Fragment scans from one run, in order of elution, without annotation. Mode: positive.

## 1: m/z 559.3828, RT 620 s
Vs [above 50% of base peak]:
559.3849
M [5-20%]:
124.0835	126.0625	134.0896	218.9189	226.9461	233.0325	249.1087	257.0329	277.0498	306.0719	365.1353	439.2508	519.0120	521.2693	556.3772
W [below 5%]:
213.0825	226.0419	380.9451	516.3320	519.2507	556.5556

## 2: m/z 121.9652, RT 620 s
Vs [above 50% of base peak]:
121.9646
M [5-20%]:
122.0692	122.0971
W [below 5%]:
121.0851

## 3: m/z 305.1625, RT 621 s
Vs [above 50% of base peak]:
80.0488	91.0510	168.0429	169.0318	186.1622	190.0207	212.2362	235.0702
S [20-50%]:
104.0071	147.0128	149.0653	158.9559	190.0835	258.0017	266.0771	287.1116	302.8154	302.9617	303.0903	303.1481	303.1763

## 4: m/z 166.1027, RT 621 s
Vs [above 50% of base peak]:
124.0850
M [5-20%]:
83.0596	125.0810	134.0594	149.0811
W [below 5%]:
84.0599	109.0750	122.0811	123.0919	147.0910	148.0900	150.0655

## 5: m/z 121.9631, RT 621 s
Vs [above 50% of base peak]:
121.9647
S [20-50%]:
122.0720	122.0953
M [5-20%]:
121.0375	121.0732

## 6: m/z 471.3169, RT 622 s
Vs [above 50% of base peak]:
115.0963	164.0024	178.1715	179.7896	237.1076	242.0166	243.2828	257.2415	282.9760	336.2284	343.1885	401.1543	409.2304	412.9358	450.4705	451.2058	468.5545	468.7811	469.3452	469.3796
S [20-50%]:
304.9791	468.3611

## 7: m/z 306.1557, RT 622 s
Vs [above 50% of base peak]:
304.2978
S [20-50%]:
170.0275
M [5-20%]:
91.0532	152.0139	166.0743	182.1511	190.0202	191.0063	193.9086	203.1291	212.2222	240.9633	244.0967	258.9996	266.1305	291.1838	304.1488

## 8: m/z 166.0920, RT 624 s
Vs [above 50% of base peak]:
124.0840	166.0958
M [5-20%]:
83.0592	125.0725	125.0879	148.0881
W [below 5%]:
84.0644	123.0834	123.9601	126.0692	151.0803

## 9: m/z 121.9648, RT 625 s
Vs [above 50% of base peak]:
121.9642
M [5-20%]:
82.0653

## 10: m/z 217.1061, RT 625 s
Vs [above 50% of base peak]:
217.1033
S [20-50%]:
90.9781
M [5-20%]:
80.9468	175.0737	198.1093
W [below 5%]:
148.9330

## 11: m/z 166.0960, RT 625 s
Vs [above 50% of base peak]:
124.0849	166.0962
M [5-20%]:
148.0851
W [below 5%]:
81.0434	107.0641	123.0770	125.0684	149.0910

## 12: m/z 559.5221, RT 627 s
Vs [above 50% of base peak]:
559.5209
M [5-20%]:
80.9456	124.0866	144.9308	158.9643	419.9966
W [below 5%]:
90.9746	140.0691	143.0795	168.0392	227.0336	253.1134	320.9178	341.2090	372.2194	390.0036	432.0660	433.1337	515.2933	556.3823	556.5688	557.6525

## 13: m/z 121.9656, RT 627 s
Vs [above 50% of base peak]:
121.9652
M [5-20%]:
80.9368

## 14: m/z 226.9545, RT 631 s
Vs [above 50% of base peak]:
90.9755
S [20-50%]:
158.9638
M [5-20%]:
80.9457	101.0715	168.0359	184.2070	186.1070	188.1096	198.1176	206.0132

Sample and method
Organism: Homo sapiens
Instrument: maXis
Study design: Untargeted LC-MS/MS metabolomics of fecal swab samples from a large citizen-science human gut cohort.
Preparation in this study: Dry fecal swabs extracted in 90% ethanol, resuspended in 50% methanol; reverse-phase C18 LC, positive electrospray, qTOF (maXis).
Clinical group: unhealthy (not otherwise specified)
Extract: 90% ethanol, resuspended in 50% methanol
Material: feces
Data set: AmericanGut3K dataset
